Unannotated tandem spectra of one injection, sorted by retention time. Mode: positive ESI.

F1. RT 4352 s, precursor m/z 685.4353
# mz	rel_int
59.0499	1.9
62.9824	1.5
80.9484	12.6
82.9454	7.4
86.0969	1.1
90.9771	22.0
95.0856	1.2
101.9088	1.1
124.0922	1.1
146.9820	2.0
158.9640	16.0
198.9571	1.3
208.8916	1.6
216.9225	22.5
218.9195	16.3
221.9907	1.1
226.9513	21.3
293.1610	1.0
344.8659	1.5
361.0214	1.2
599.6085	1.2
685.4359	100.0

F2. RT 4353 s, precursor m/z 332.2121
# mz	rel_int
80.9484	1.2
98.9846	3.5
268.2632	3.5
269.2667	7.8
270.2697	27.8
271.2726	2.7
322.9019	1.0
332.2122	100.0

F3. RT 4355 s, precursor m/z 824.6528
# mz	rel_int
59.0498	3.3
86.0969	8.8
90.9769	6.9
146.9816	6.6
158.9642	4.4
184.0732	100.0
216.9234	4.8
226.9517	6.1
688.4850	10.1

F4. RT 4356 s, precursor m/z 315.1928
# mz	rel_int
51.9407	3.0
62.9825	4.5
66.9684	5.9
90.9772	13.7
102.9485	6.7
116.9640	4.7
144.9950	6.4
163.0057	8.4
215.0893	3.8
220.8841	3.3
240.2320	7.8
254.2119	100.0
254.2481	53.2
255.1574	4.2
255.2147	7.6
255.2514	3.8
268.2639	4.6
269.2663	35.8
270.2427	3.9
270.2704	4.2
308.8093	4.1

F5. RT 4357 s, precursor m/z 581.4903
# mz	rel_int
57.0706	2.1
80.9483	7.7
82.9451	2.0
90.9770	19.2
118.0944	1.2
158.9634	11.1
172.9796	2.5
216.9226	1.6
226.9520	5.2
240.9677	2.5
283.2681	1.5
501.3703	2.8
581.4901	100.0

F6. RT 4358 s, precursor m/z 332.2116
# mz	rel_int
80.9483	1.0
90.9770	0.8
98.9845	3.6
268.2630	3.2
269.2664	7.9
270.2696	27.1
271.2725	3.0
272.2216	1.0
322.9023	1.0
332.2120	100.0

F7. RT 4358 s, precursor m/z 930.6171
# mz	rel_int
67.1011	7.2
86.0969	32.0
90.9771	10.9
146.9817	86.1
158.9639	8.3
216.9236	6.9
226.9514	13.1
367.3190	6.7
493.2686	4.1
595.2437	4.5
657.5802	20.6
658.5822	6.1
672.7469	3.2
673.2498	3.6
678.5512	4.5
679.5625	100.0
680.5652	21.0
794.5023	6.1
803.5535	13.5
862.6229	4.2
930.6077	4.6

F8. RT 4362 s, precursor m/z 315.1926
# mz	rel_int
62.9824	3.2
84.0813	4.3
90.9772	12.1
102.9485	6.3
116.9642	6.2
144.9946	5.3
163.0056	8.0
197.9201	3.2
208.8839	3.7
218.1908	3.2
220.8837	3.7
240.2309	7.3
254.2119	100.0
254.2481	52.2
255.1574	6.7
255.2143	5.6
255.2516	4.0
268.2642	4.2
269.2667	34.5
270.2425	5.7
270.2710	5.6
308.8076	3.4

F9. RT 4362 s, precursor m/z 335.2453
# mz	rel_int
51.9406	5.9
57.0705	6.0
62.9825	16.4
80.9484	15.4
82.9455	7.6
89.0602	4.9
90.9770	16.3
116.9638	5.5
119.9512	7.2
132.9585	5.9
144.9584	3.3
201.8643	14.5
208.8838	6.1
219.8752	31.0
220.8838	7.2
225.8858	9.0
226.8940	8.5
236.8781	8.7
238.2163	62.1
239.2202	5.2
250.8928	11.0
253.8790	12.8
254.8890	13.4
264.9090	5.8
274.1931	100.0
275.1972	5.7
280.8137	5.6
281.8211	3.3
285.8156	6.7
291.8058	6.2
303.1411	35.5
308.8074	11.5
309.8146	7.2
320.9045	5.5
324.8567	7.0
324.8979	5.7

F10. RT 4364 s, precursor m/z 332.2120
# mz	rel_int
80.9483	1.0
98.9845	3.6
268.2632	3.2
269.2665	7.5
270.2696	26.5
271.2727	2.7
272.2203	0.8
322.9009	1.3
332.2120	100.0

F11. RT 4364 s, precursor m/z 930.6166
# mz	rel_int
71.0733	3.3
80.9484	6.2
86.0969	31.9
90.9771	15.4
146.9816	84.1
158.9641	7.9
216.9232	6.9
226.9509	14.4
367.3198	5.7
493.2683	4.1
578.7957	4.1
595.2422	4.4
604.2456	4.0
604.7485	3.8
657.5779	18.0
658.5843	4.8
672.2453	4.7
672.7451	4.8
678.5523	4.5
679.5629	100.0
680.5677	21.9
794.4995	4.1
803.5540	12.6
862.6241	5.2
930.6226	5.5

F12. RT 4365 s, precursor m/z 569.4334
# mz	rel_int
80.9483	39.9
82.9452	20.6
90.9771	100.0
141.8273	4.9
158.9639	52.9
188.8291	5.8
226.9519	34.3
238.9042	5.5
239.0896	6.0
341.7931	5.2
341.8416	5.7
383.1676	22.1
403.7171	5.1
450.7737	6.4
470.8108	5.3
489.2878	29.3
550.8617	7.5

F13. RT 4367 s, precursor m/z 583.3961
# mz	rel_int
57.0706	1.5
80.9483	10.0
82.9455	1.9
90.9770	12.9
93.0550	1.1
107.9672	1.2
158.9644	7.8
226.9510	9.3
243.9424	1.8
353.9388	1.2
406.0197	1.1
515.2625	8.7
583.3979	100.0

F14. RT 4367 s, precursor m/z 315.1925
# mz	rel_int
62.9820	3.9
80.9479	3.4
84.0808	3.1
90.9771	11.9
102.9485	7.1
116.9632	4.0
144.9940	4.4
163.0056	7.6
218.1887	4.2
219.8741	3.2
240.2313	8.6
254.2094	100.0
254.2456	52.5
255.1565	5.5
255.2124	7.0
268.2608	3.8
269.2664	35.5
270.2398	5.4
270.2683	4.0

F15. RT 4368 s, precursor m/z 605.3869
# mz	rel_int
62.9823	0.5
80.9483	5.0
82.9453	0.5
90.9770	7.2
125.8703	0.5
128.9534	0.7
158.9633	3.0
206.8931	1.6
216.9226	10.0
226.9517	3.0
237.2442	0.6
605.3871	100.0

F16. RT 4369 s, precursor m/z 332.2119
# mz	rel_int
80.9484	1.2
98.9845	3.2
268.2630	2.9
269.2664	8.1
270.2695	26.4
271.2726	3.0
322.9030	1.2
332.2120	100.0

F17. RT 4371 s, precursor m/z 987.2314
# mz	rel_int
80.9485	0.7
90.9771	2.3
146.9818	1.1
158.9643	1.3
216.9230	1.3
226.9518	2.0
987.2318	100.0

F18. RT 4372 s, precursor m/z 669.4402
# mz	rel_int
50.0716	1.0
59.0499	1.6
80.9484	2.4
90.9770	9.2
112.8545	1.0
148.0139	1.3
158.9642	6.6
216.9227	2.3
226.9515	4.7
329.2424	1.4
339.1540	1.7
387.8891	1.3
449.7075	1.2
463.2725	15.1
589.4193	1.3
648.5160	1.2
669.4378	100.0

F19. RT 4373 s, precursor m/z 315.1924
# mz	rel_int
62.9825	3.1
84.0813	4.0
90.9771	11.7
102.9483	9.1
116.9640	6.6
144.9955	5.7
163.0054	10.0
197.9192	3.7
208.8829	3.1
215.0898	3.5
240.2320	9.0
254.2117	100.0
254.2478	53.3
255.1571	5.7
255.2128	7.7
255.2518	3.6
268.2633	5.1
269.2666	34.8
270.2423	4.7
270.2711	4.4
308.8084	3.8

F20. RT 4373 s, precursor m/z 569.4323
# mz	rel_int
59.0498	4.7
80.9485	39.8
82.9453	22.1
90.9770	100.0
103.9374	4.8
158.9637	46.1
216.9239	11.3
218.1736	5.2
218.9198	8.5
226.9516	35.6
228.9554	6.9
336.8028	6.8
383.1710	6.4
402.3504	5.2
435.2101	6.2
489.2889	29.3

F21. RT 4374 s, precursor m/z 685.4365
# mz	rel_int
59.0499	0.8
62.9825	0.6
80.9483	6.0
82.9455	2.0
90.9771	10.9
158.9638	6.4
164.0079	0.5
164.8533	0.5
208.8913	0.8
216.9222	10.6
218.9196	8.6
226.9516	9.9
423.2054	0.7
533.4624	0.5
669.4086	0.7
685.4348	100.0

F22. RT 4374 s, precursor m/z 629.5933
# mz	rel_int
59.0499	3.8
80.9482	18.2
82.9452	4.1
90.9770	42.5
158.9641	16.7
216.9231	12.3
218.9198	3.2
226.9510	22.4
240.2318	89.9
241.2365	3.2
268.2630	100.0
269.2669	4.3
301.1408	22.5
301.2850	30.8
329.3158	24.7

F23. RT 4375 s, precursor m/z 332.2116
# mz	rel_int
80.9484	1.2
98.9845	3.3
268.2633	3.2
269.2664	8.1
270.2696	27.6
271.2727	2.9
322.9019	1.0
332.2120	100.0

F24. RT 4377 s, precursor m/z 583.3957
# mz	rel_int
80.9483	8.6
82.9454	1.4
90.9771	14.1
101.0601	2.3
107.9671	2.0
158.9646	7.9
216.9237	2.3
226.9510	8.3
236.7822	1.4
330.9896	1.2
336.8057	1.5
382.4268	1.4
458.2462	1.3
515.2590	8.5
583.3973	100.0

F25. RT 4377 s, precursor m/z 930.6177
# mz	rel_int
80.9482	7.3
86.0969	32.9
90.9770	21.1
146.9817	100.0
158.9644	12.9
216.9233	13.0
226.9510	20.8
367.3199	5.9
369.9091	3.4
504.8811	3.2
594.7438	6.4
604.2457	5.4
657.5844	18.0
658.5800	5.3
671.7416	4.9
672.2455	8.4
672.7451	9.3
678.5499	3.4
679.5627	95.9
680.5667	21.6
794.5092	8.6
803.5516	15.3

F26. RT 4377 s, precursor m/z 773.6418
# mz	rel_int
80.9484	5.6
81.0702	3.9
86.0969	4.7
90.9771	16.1
120.9662	7.8
146.9815	4.5
158.9641	9.2
164.0080	6.4
184.0733	74.3
185.0774	3.4
216.9227	7.0
226.9514	17.6
465.3700	100.0
466.3735	16.9

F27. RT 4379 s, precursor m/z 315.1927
# mz	rel_int
62.9824	6.8
84.0813	4.1
90.9771	13.1
102.9484	8.3
116.9639	5.2
118.9434	3.5
144.9953	5.6
163.0055	10.0
215.0892	4.6
220.8833	3.3
240.2320	9.6
254.2118	100.0
254.2480	59.7
255.1560	5.7
255.2146	7.4
255.2507	3.5
268.2636	5.0
269.2666	38.1
270.2425	4.2
270.2704	6.2
308.8089	3.8

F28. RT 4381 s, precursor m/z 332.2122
# mz	rel_int
80.9484	1.4
98.9845	3.9
268.2632	2.9
269.2665	7.9
270.2696	26.0
271.2724	2.9
322.9028	1.3
332.2120	100.0

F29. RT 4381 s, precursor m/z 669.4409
# mz	rel_int
51.9471	3.2
59.0500	6.4
62.9824	5.0
80.9483	19.5
82.9453	5.4
90.9771	74.6
148.0134	5.3
158.9641	35.1
198.9568	4.0
216.9227	18.7
226.9513	39.3
247.7305	3.6
339.1560	6.5
361.0205	4.8
376.9459	4.0
463.2715	8.6
491.3270	4.4
512.4290	4.1
547.7742	4.1
561.4983	5.1
589.4288	17.0
669.4359	100.0

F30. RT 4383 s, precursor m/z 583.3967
# mz	rel_int
80.9483	7.3
82.9452	1.0
90.9770	14.7
101.0602	1.4
107.9672	1.9
158.9640	7.9
166.1448	1.2
216.9228	1.1
226.9520	8.9
243.9409	1.7
254.7974	1.2
258.3152	1.1
336.8019	1.2
515.2615	9.2
548.6823	1.1
583.3969	100.0

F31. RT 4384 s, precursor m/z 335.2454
# mz	rel_int
51.9406	3.2
62.9825	17.3
80.9484	20.0
82.9453	7.8
85.9457	6.8
90.9769	14.7
116.9642	5.2
132.9585	6.1
144.9584	6.0
201.8643	8.5
203.8807	5.1
208.8837	8.8
209.8914	5.0
219.8755	31.4
225.8855	5.1
226.8939	6.6
236.8782	8.0
238.2165	66.7
239.2195	4.7
250.8930	10.0
252.8914	4.8
253.8790	10.8
254.8885	11.1
264.9084	6.5
274.1931	100.0
275.1962	8.6
285.8151	5.9
291.8045	7.4
303.1408	36.3
306.8122	4.7
308.8067	11.3
309.8147	10.0
320.9046	7.0
324.8572	5.0
324.9007	6.2
326.8189	6.0

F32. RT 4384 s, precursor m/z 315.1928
# mz	rel_int
62.9823	4.4
84.0812	3.2
90.9771	10.5
102.9484	7.6
116.9641	4.2
144.9954	4.5
163.0052	8.0
197.9204	5.7
218.1906	3.7
240.2316	8.4
254.2116	100.0
254.2479	52.6
255.1568	4.0
255.2155	5.2
255.2510	3.2
268.2639	5.4
269.2668	34.7
270.2426	5.2
270.2708	4.3
308.8082	3.6

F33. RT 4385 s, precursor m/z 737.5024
# mz	rel_int
57.0708	1.2
59.0499	1.5
66.9367	6.8
80.9484	4.2
82.9452	1.1
89.0601	0.8
90.9771	14.0
103.9075	0.9
120.9663	4.4
146.9819	1.7
158.9641	8.5
164.0082	6.4
198.9748	0.9
216.9229	6.0
226.9505	7.3
313.2753	1.4
326.0135	0.9
399.0176	0.9
483.7251	1.0
551.0610	1.0
595.4718	2.1
596.4757	1.5
737.5010	100.0

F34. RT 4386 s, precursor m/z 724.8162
# mz	rel_int
59.0499	7.4
80.9483	41.9
90.9771	100.0
95.0865	6.5
158.9641	52.0
198.9573	9.9
216.9230	30.3
218.9199	31.6
226.9518	65.4
411.2546	6.2
440.7111	8.0
448.7211	6.1
453.0000	6.6
454.7231	44.3
468.7369	69.1
482.7564	75.8
483.7458	8.2
484.7332	13.1
490.7619	10.3
502.7440	8.0
504.7766	24.6
505.7500	6.6
535.7943	6.7
541.7784	7.1
544.7895	9.9
546.6585	7.7
549.8051	7.6
560.6735	7.8
562.2722	7.1
562.6937	25.7
576.1649	6.4
576.7039	29.9
590.7193	9.4
591.6913	7.1
592.6946	6.8
687.4873	7.4

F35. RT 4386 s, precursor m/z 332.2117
# mz	rel_int
80.9484	1.4
98.9845	3.4
268.2633	3.1
269.2665	7.6
270.2696	26.5
271.2725	2.6
272.2217	0.9
322.9034	1.0
332.2121	100.0

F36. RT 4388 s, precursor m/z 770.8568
# mz	rel_int
80.9481	11.4
82.9456	3.3
86.0969	3.5
90.9770	35.0
158.9636	22.1
167.9800	3.3
168.0786	11.3
184.0733	62.5
216.9226	20.9
226.9514	100.0
454.7241	3.3
468.7386	16.8
480.7580	3.1
482.7543	43.1
483.7549	3.0
495.7713	3.5
496.7705	37.5
497.7669	3.5
498.7534	7.4
516.7595	8.3
572.8227	8.3

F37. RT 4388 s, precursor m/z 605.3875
# mz	rel_int
67.0547	0.6
80.9484	5.5
82.9455	0.6
90.9772	6.0
110.1197	0.5
128.9531	0.8
158.9641	2.5
196.8663	0.5
206.8938	1.7
216.9225	10.2
226.9507	2.0
264.8505	0.5
402.2938	0.6
493.0515	0.6
517.6183	0.5
605.3871	100.0

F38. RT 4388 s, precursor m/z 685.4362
# mz	rel_int
57.0340	0.9
57.0703	0.9
59.0500	1.3
80.9483	8.3
82.9453	3.8
90.9769	17.4
158.9639	11.7
163.9002	0.8
164.0082	1.2
192.0973	0.9
208.8919	1.3
216.9223	19.1
218.9191	15.1
226.9515	19.8
444.4159	0.8
685.4355	100.0

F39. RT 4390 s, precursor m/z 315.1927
# mz	rel_int
62.9823	5.9
66.9040	6.0
84.0812	4.2
90.9770	9.9
102.9485	6.6
116.9644	4.9
118.9433	3.1
144.9954	6.8
163.0057	8.8
197.9199	3.3
215.0892	3.8
218.1903	3.5
220.8831	4.6
240.2325	8.4
254.2117	100.0
254.2478	54.9
255.1559	5.7
255.2135	8.6
255.2520	3.6
268.2638	3.6
269.2668	33.7
270.2426	4.5
270.2699	5.5
308.8086	4.9

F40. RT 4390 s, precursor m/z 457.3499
# mz	rel_int
57.0706	1.2
59.0499	3.5
80.9484	4.6
82.9453	1.0
90.9770	7.0
107.9672	1.2
129.0522	11.5
220.8833	2.0
226.8945	0.8
234.8986	0.8
236.8782	1.2
240.9093	2.0
247.9091	2.4
250.8938	2.7
254.9250	2.3
264.9103	2.1
268.9049	3.5
275.9376	3.8
280.9423	2.5
281.9126	0.9
285.8148	0.7
291.8061	0.8
294.9248	0.9
294.9560	6.6
295.9280	1.2
308.8087	0.8
308.9368	3.0
308.9725	1.0
309.8165	1.1
312.9679	0.9
322.9533	0.9
326.8171	0.8
336.8029	2.2
350.9876	0.7
428.9901	0.9
457.3502	100.0

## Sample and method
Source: Bathymodiolus brooksi
Instrument: Q Exactive
Preparation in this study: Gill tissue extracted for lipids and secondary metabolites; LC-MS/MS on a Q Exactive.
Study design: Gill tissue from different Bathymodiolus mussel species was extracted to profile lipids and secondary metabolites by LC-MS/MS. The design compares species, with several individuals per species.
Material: gill tissue
Data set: Bathymodiolus comp
Tags: metabolomics
